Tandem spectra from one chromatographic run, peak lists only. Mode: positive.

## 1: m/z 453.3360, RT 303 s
strong (>30%): 95.0859 159.1168 201.1634 133.1012 187.1482 121.1012 119.0857 107.0858 147.1166 189.1638 109.1014 161.1324 145.1011 175.1481 135.1168 173.1323 233.1537 81.0704 123.1170 199.1479 149.1325 171.1168 93.0701 185.1326 105.0701 213.1633 163.1484 203.1799
medium (5-30%): 157.1008 137.1326 215.1787 435.3305 131.0858 69.0705 215.1432 205.1589

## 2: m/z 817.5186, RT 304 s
strong (>30%): 100.1124
medium (5-30%): 256.1652 407.2655 308.1966 336.1913

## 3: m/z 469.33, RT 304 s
strong (>30%): 95.0859 159.1168 107.0858 121.1014 133.1011 109.1013 119.0856 135.1167 187.1481 81.0703 161.1327 145.1012 233.1534 189.1637 123.1169 147.1166 149.1322 173.1324 163.1479 137.1322 201.1637 191.1789 93.0702 175.1483 185.1326 105.0703
medium (5-30%): 199.1477 203.1792 149.0962 423.3251 171.1168 83.0860 205.1225 451.3195 219.1378 215.1428

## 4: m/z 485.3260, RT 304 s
strong (>30%): 95.0858 439.3217 485.3234 121.1013 107.0858 175.1479 133.1011 109.1013 119.0858 467.3181 81.0703 221.1535 161.1323 123.1169 173.1328 187.1483 63.9374 203.1431 189.1636 159.1169 135.1164 217.1585 93.0703 163.1475 105.0703 145.1015 201.1279 147.1171 421.3097 149.1325
medium (5-30%): 185.1325 63.9412 83.0859 69.0703 199.1481 171.1169

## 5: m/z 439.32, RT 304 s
strong (>30%): 95.0859 109.1014 121.1013 107.0858 119.0856 133.1012 81.0703 135.1167 147.1167 161.1323 145.1011 159.1168 187.1481 93.0703 175.1481 123.1170 439.3188 189.1636 173.1324 149.1326 105.0701 185.1327 191.1791
medium (5-30%): 135.0804 203.1796 201.1635 69.0704 171.1167 203.1432 157.1012 199.1481 131.0856 95.0494 137.1324 163.1478 83.0860

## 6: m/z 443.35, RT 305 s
strong (>30%): 95.0861 137.1326 81.0705 109.1016 135.1169 121.1015 123.1171 189.1640 107.0861 149.1327 133.1014 175.1484 161.1325 119.0858
medium (5-30%): 147.1170 173.1330 187.1483 159.1172 145.1011 93.0703 105.0702 97.0654 191.1799 163.1486 201.1635 69.0706 203.1803 131.0858 171.1171 203.1434 163.1119 96.0895 83.0861 177.1643 67.0548 199.1481

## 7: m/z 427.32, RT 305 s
strong (>30%): 133.1014 95.0861 161.1326 147.1171 121.1015 135.1171 109.1015 81.0705 107.0860 119.0858 159.1170 187.1483 201.1640 149.1327 145.1013 123.1171
medium (5-30%): 189.1637 163.1483 175.1482 105.0703 93.0704 173.1322 205.1592 215.1796 137.1328 203.1800 177.1635 69.0706 191.1795 99.0809 199.1484 203.1437 185.1328 83.0860 409.3101 157.1015

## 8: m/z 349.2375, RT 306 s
strong (>30%): 93.0703 81.0704 145.1012 57.0342 95.0860 119.0858 105.0702 67.0549 107.0860 133.1012 91.0547 219.1743 159.1167 79.0548 131.0857 147.1168 121.1014 135.1167 109.1014 117.0701 69.0705
medium (5-30%): 257.1899 173.1322 55.0550 85.0653 275.2001 161.1328 109.0650 157.1014 171.1181 143.0858 83.0860 97.0651 239.1786 149.0962 135.0808

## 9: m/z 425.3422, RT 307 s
strong (>30%): 95.0860 121.1014 81.0704 135.1169 109.1015 161.1325 147.1169 189.1637 107.0859 133.1012 191.1794 119.0858 149.1325 175.1483 159.1170 137.1325 105.0701 123.1171 93.0704
medium (5-30%): 145.1012 203.1797 163.1484 69.0705 187.1482 217.1947 235.1694 173.1326 177.1276 63.9319 201.1636 199.1479 131.0856 83.0860 425.3439 221.1537 217.1594

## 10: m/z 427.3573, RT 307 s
strong (>30%): 95.0860 137.1325 81.0704 109.1015 123.1170 135.1170
medium (5-30%): 121.1014 149.1326 107.0859 161.1325 119.0858 147.1168 159.1169 133.1013 173.1327 187.1481 145.1010 191.1793 69.0705 201.1639 163.1481 83.0860 199.1483 185.1328 171.1167 189.1637 93.0703 175.1482 105.0703 131.0856 85.0653 157.1011 97.1015 203.1797 209.1536 57.0707

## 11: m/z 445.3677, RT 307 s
strong (>30%): 95.0860 135.1169 109.1015 121.1013 81.0704 191.1795 189.1636 161.1325 107.0859 201.1637 119.0857 147.1169 175.1482 133.1012 145.1011 187.1481 163.1481 159.1169 203.1794 149.1325
medium (5-30%): 123.1170 105.0702 173.1326 93.0702 137.1325 71.0498 177.1639 131.0856 217.1948 205.1590 83.0860 219.1749 69.0705 67.0548 215.1794 229.1948

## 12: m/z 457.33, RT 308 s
strong (>30%): 191.1796 95.0860 135.1169 109.1015 121.1013 81.0704 181.0861 107.0858 119.0857 147.1169 189.1637 149.1327 161.1324 123.1169 137.1326 133.1013
medium (5-30%): 163.1485 93.0703 175.1482 159.1169 411.2882 439.3208 457.3352 149.0963 397.3105 187.1483 201.1638 173.1327 203.1798 145.1012 379.3011 69.0705 249.1480 105.0702 121.0647 189.1280

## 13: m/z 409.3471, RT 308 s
strong (>30%): 95.0860 81.0705 109.1016 107.0859 121.1014 135.1170 145.1013 201.1640 161.1325 159.1170 123.1171 191.1795 119.0858 147.1169 133.1014 187.1483 149.1325 105.0703 189.1639 175.1483 137.1326
medium (5-30%): 93.0703 173.1328 163.1483 199.1483 69.0705 203.1796 409.3491 131.0857 83.0861 213.1638 171.1167 177.1640 185.1321 157.1014 391.3363

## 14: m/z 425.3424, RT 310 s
strong (>30%): 95.0861 161.1326 133.1014 135.1170 109.1016 121.1015 425.3423 81.0705 147.1171 107.0860 159.1170 149.1328 119.0859 189.1641 123.1170 205.1591 191.1799 137.1325 175.1483 93.0704
medium (5-30%): 145.1014 63.9791 105.0703 203.1796 187.1483 163.1485 201.1638 173.1322 69.0706 217.1952 177.1277 199.1492 83.0862 131.0860 213.1640 407.3336

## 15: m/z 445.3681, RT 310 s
strong (>30%): 95.0859 135.1169 109.1015 121.1014 107.0858 191.1795 81.0704 161.1322 175.1480 119.0857 189.1638 133.1012 147.1168 201.1637 123.1169 163.1482 149.1323 187.1480 63.9370 159.1168 145.1012 203.1791
medium (5-30%): 173.1325 137.1326 105.0703 93.0702 177.1638 69.0704 131.0855 99.0806 215.1791 217.1947 185.1321 71.0497 97.1016 83.0860

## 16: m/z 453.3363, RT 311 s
strong (>30%): 95.0860 199.1484 121.1013 107.0858 135.1169 109.1015 191.1792 81.0704 133.1014 189.1641 185.1321 119.0858 149.1325 171.1169 161.1324 147.1168 163.1482 187.1480 173.1323 145.1013 159.1169 131.0855 93.0702 157.1014 105.0702 123.1171
medium (5-30%): 175.1483 143.0856 203.1795 217.1594 197.1326 227.1438 203.1429 201.1642 69.0704 137.1322

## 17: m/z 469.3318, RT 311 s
strong (>30%): 95.0861 107.0860 121.1015 109.1016 189.1640 81.0705 203.1796 133.1014 147.1171 119.0859 177.1638
medium (5-30%): 135.1171 161.1326 123.1172 137.1327 63.8981 175.1484 159.1172 69.0705 93.0704 145.1013 149.1330 187.1487 163.1481 217.1230 105.0704 173.1327 245.1537 83.0861 205.1229 185.1331 423.3250 217.1947 451.3268 131.0853 233.1545

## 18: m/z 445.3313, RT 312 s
strong (>30%): 191.1794 135.1170 95.0860 399.3258 257.2263 427.3202 109.1015 121.1015 107.0859 81.0705 409.3101 189.1637 149.1325 123.1170 119.0858 137.0596 161.1324 133.1013 159.1170 147.1169 173.1325 109.0653
medium (5-30%): 201.1638 163.1482 203.1802 123.0806 175.1480 187.1482 381.3156 93.0704 219.1380 191.1436 177.1638 137.1326 215.1797 205.1227

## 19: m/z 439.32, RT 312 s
strong (>30%): 95.0859 135.1168 121.1013 109.1014 203.1793 147.1167 107.0859 133.1012 81.0704 191.1795 161.1324 175.1482 119.0858 189.1639 149.1325 123.1170 137.1326 173.1326 163.1482 187.1483 159.1169 145.1010 439.3156 105.0701 93.0704
medium (5-30%): 201.1639 185.1326 171.1169 69.0705 203.1432 217.1948 83.0860 177.1633 215.1797 135.0806 131.0856

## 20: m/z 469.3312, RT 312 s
strong (>30%): 95.0859 107.0858 121.1013 109.1014 81.0704 133.1012 189.1638 135.1169 147.1168 119.0857 137.1325 203.1795 123.1170
medium (5-30%): 93.0703 161.1323 145.1012 177.1638 69.0705 149.1325 173.1325 159.1167 175.1481 187.1482 163.1480 105.0702 83.0860 217.1224 201.1638 245.1538 205.1223 233.1539 171.1166 185.1324 219.1380 199.1481 122.1045

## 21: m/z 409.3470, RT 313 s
strong (>30%): 95.0860 81.0704 109.1015 137.1326 135.1170 107.0859 121.1014 123.1171 133.1013 201.1640 187.1483 161.1326 69.0705 149.1326 119.0858 189.1639 147.1169
medium (5-30%): 163.1482 145.1013 131.0856 159.1170 105.0702 173.1326 185.1327 93.0703 409.3468 83.0861 171.1168 199.1483 175.1483 191.1794 267.2112 229.1954 391.3359 157.1012 213.1638

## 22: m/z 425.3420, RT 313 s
strong (>30%): 95.0860 109.1015 121.1014 107.0858 81.0705 135.1170 161.1325 119.0858 191.1795 149.1327 147.1169 133.1013 123.1171 137.1325 205.1590
medium (5-30%): 203.1794 175.1484 189.1637 163.1481 425.3418 187.1482 159.1168 105.0703 145.1009 93.0703 217.1950 63.9773 201.1640 177.1637 173.1327 69.0705 137.0965 83.0861 67.0550 199.1486 185.1328

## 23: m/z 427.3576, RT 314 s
strong (>30%): 95.0860 81.0704 137.1326 109.1015 121.1014 135.1169 107.0859 205.1589 123.1170 149.1326 161.1327
medium (5-30%): 147.1168 133.1013 163.1483 119.0858 69.0705 175.1482 159.1168 97.0652 191.1797 93.0704 187.1480 189.1638 105.0701 409.3484 177.1637 427.3582 203.1796 201.1637 145.1012 173.1324 64.0175 83.0860 219.1745 229.1954 131.0856

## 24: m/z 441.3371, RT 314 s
strong (>30%): 95.0859 81.0704 137.1325 109.1015 123.1171 135.1169 121.1014 107.0859 133.1012
medium (5-30%): 161.1322 187.1480 189.1641 119.0857 147.1166 159.1171 149.1327 185.1327 173.1325 203.1793 63.8955 93.0704 145.1013 191.1801 105.0701 69.0704 199.1478 201.1639 163.1481 175.1483 171.1164 215.1433 83.0859 201.1271 215.1790 203.1430 227.1790

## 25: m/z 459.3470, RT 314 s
strong (>30%): 95.0859 121.1011 135.1167 109.1014 191.1793 119.0856 161.1324 147.1167 187.1480 107.0858 173.1326 63.9704 133.1012 81.0704 203.1801 105.0702 123.1171 159.1171 149.1327 175.1490 189.1633 145.1011 163.1487
medium (5-30%): 177.1642 137.1324 96.0891 215.1786 93.0703 201.1640 69.0704 191.1428 217.1947 131.0853 185.1325 205.1588 244.2146

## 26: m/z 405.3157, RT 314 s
strong (>30%): 405.3154 133.1014 121.1015 95.0860 173.1327 107.0859 119.0858 109.1015 159.1172 147.1170 199.1483 187.1482 145.1012 185.1326 201.1639 161.1326 105.0703 135.1170 81.0705
medium (5-30%): 171.1169 213.1637 253.1950 157.1014 123.1168 131.0856 93.0703 215.1438 387.3054 175.1484 215.1797 63.9786 227.1796 69.0705 149.1327 319.2426 197.1328

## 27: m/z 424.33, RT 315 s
strong (>30%): 95.0860 109.1016 121.1015 133.1014 107.0860 119.0859 135.1170 147.1170 187.1484 161.1327 81.0705 201.1641 159.1170 173.1328 145.1013 175.1485 189.1639 149.1327 123.1171 185.1327 203.1797 93.0705 105.0703
medium (5-30%): 137.1327 69.0706 205.1588 163.1483 199.1484 171.1168 131.0859 191.1794 83.0862 215.1795 213.1637 157.1015 177.1642

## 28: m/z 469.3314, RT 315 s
strong (>30%): 95.0858 469.3264 109.1013 121.1012 81.0703 107.0857 137.1325 123.1169 187.1477 119.0857 161.1320 175.1477 135.1169 64.0115 133.1010 149.1326 147.1165 189.1632 145.1011 159.1162 177.1632
medium (5-30%): 69.0704 93.0703 173.1323 201.1631 451.3187 203.1431 64.0152 171.1162 405.3140 205.1579 245.1531 185.1321 199.1486 423.3238 215.1797

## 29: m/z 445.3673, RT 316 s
strong (>30%): 219.1743 203.1795 427.3574 191.1794 191.1431 95.0859 113.0963 135.1168 109.1014 121.1014
medium (5-30%): 133.1011 107.0857 147.1168 119.0856 207.1743 123.1169 409.3467 205.1591 161.1323 201.1637 81.0704 163.1478 175.1481 237.1844 189.1636 179.1425 187.1482 428.3617 135.0804 83.0860 69.0704 193.1595 220.1776 149.1326 111.0806 163.1116

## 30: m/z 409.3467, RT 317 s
strong (>30%): 95.0859 137.1325 81.0704 109.1015 69.0705 123.1169 187.1485 107.0859 121.1013
medium (5-30%): 135.1168 133.1013 119.0857 409.3474 201.1639 147.1169 161.1323 93.0703 149.1324 145.1013 63.9810 163.1487 175.1479 159.1168 173.1327 203.1792 105.0701 189.1640 199.1478 185.1324 83.0859 131.0858 213.1635 57.0705 97.0651 191.1791 63.9771

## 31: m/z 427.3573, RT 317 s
strong (>30%): 95.0861 137.1327 81.0705 109.1016 135.1171 121.1016 123.1172 149.1326 107.0859
medium (5-30%): 161.1326 175.1484 205.1590 147.1169 69.0706 163.1481 97.0652 64.0196 119.0858 409.3494 133.1017 189.1645 159.1174 191.1797 177.1643 203.1788 93.0707 173.1328 187.1484 145.1015 201.1640 427.3576 219.1747 213.1641 83.0860 185.1329 157.1018

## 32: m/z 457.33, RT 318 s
strong (>30%): 95.0859 109.1015 107.0858 121.1014 135.1169 81.0704 119.0859 147.1167 123.1170 133.1012 191.1790 137.1325 173.1327 149.1323 175.1479 159.1167 161.1324 189.1636
medium (5-30%): 203.1799 187.1487 411.3290 201.1647 203.1433 69.0704 93.0704 439.3136 163.1482 105.0703 185.1326 189.1281 171.1165 145.1011 199.1480 138.1361 191.1429 255.2113

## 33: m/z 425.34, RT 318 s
strong (>30%): 95.0859 109.1015 121.1014 107.0858 81.0704 161.1325 135.1169 147.1168 119.0857 191.1798 133.1013 159.1169 149.1324 137.1327 189.1637 123.1170 187.1481 175.1486
medium (5-30%): 145.1009 203.1798 93.0704 163.1485 105.0702 217.1950 173.1326 201.1642 177.1641 199.1484 69.0705 215.1794 67.0550 131.0856 425.3449 203.1433 185.1326 83.0858

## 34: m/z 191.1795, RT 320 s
strong (>30%): 191.1794 121.1014 95.0860 135.1169 107.0859
medium (5-30%): 109.1015 69.0705 93.0703 149.1324 83.0860 81.0704 97.1017 123.1169 55.0549
weak (<5%): 136.1200 63.9447 122.1048 147.1167 79.0549 63.9410 96.0894 111.1171 67.0548 133.1013 105.9632

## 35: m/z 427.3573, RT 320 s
strong (>30%): 95.0860 81.0705 137.1326 135.1170 109.1016 121.1015 107.0860 191.1797 123.1171 149.1326 133.1013 119.0858 161.1326 147.1170
medium (5-30%): 163.1482 145.1012 63.9796 189.1638 69.0705 93.0703 187.1484 159.1171 175.1483 105.0702 201.1640 203.1796 173.1329 205.1595 177.1636 163.1114 177.1276 83.0860 199.1483 409.3514 97.0653 213.1646

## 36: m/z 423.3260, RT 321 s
strong (>30%): 95.0861 109.1016 107.0859 423.3258 121.1015 135.1171 81.0705 133.1014 119.0859 201.1276 173.1326 147.1170 187.1483 159.1172 203.1431 145.1014 161.1327 93.0703 123.1171 201.1642 105.0703 175.1485 189.1637 149.1325 137.1327 69.0705
medium (5-30%): 185.1331 215.1434 199.1482 131.0859 163.1483 203.1795 157.1013 171.1167 191.1786 215.1798

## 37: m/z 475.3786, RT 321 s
strong (>30%): 123.1171 95.0860 109.1015 217.1590 135.1170 121.1015 107.0859 133.1013 135.0806 147.1170 149.1327 119.0858 203.1796 149.0962
medium (5-30%): 189.1640 81.0704 199.1484 161.1326 111.0808 127.1119 187.1483 439.3578 205.1588 203.1431 83.0860 173.1327 201.1639 159.1168 175.1485 457.3683 64.0576 93.0703 69.0706 475.3811 55.0550 137.1327

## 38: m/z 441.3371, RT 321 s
strong (>30%): 95.0861 135.1171 109.1015 219.1382 121.1015 107.0860 81.0705 133.1015 119.0859 123.1171 201.1276 147.1169 189.1637 93.0703 423.3271 159.1169 161.1328 173.1325 191.1794 203.1434 203.1797 149.1326 187.1485
medium (5-30%): 137.1326 69.0706 145.1015 105.0704 201.1633 163.1484 175.1484 405.3153 131.0858 177.1643 83.0860 185.1327 199.1487

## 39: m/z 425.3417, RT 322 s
strong (>30%): 95.0861 161.1327 109.1016 137.1327 81.0705 133.1014 121.1015 107.0860 135.1170 147.1170 123.1172 189.1641 149.1327 191.1795
medium (5-30%): 119.0858 159.1172 105.0703 145.1013 93.0704 187.1482 175.1482 163.1485 63.8929 217.1950 173.1327 69.0705 203.1798 131.0858 201.1640 199.1486 83.0861 185.1332 97.1016 157.1012 171.1169 67.0549

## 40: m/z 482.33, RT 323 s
strong (>30%): 482.3334
weak (<5%): 95.0861 437.3400 159.1170 135.1172 133.1012

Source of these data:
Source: Euphorbiaceae
Mass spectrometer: Q-Exactive Plus
Preparation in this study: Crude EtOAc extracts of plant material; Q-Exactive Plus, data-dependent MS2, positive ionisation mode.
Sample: method: Q-Exactive Plus, ddMS2, positive mode; setting: New Caledonia; material: plant crude extract; extract: ethyl acetate
Study: New Caledonian Euphorbiaceae part1
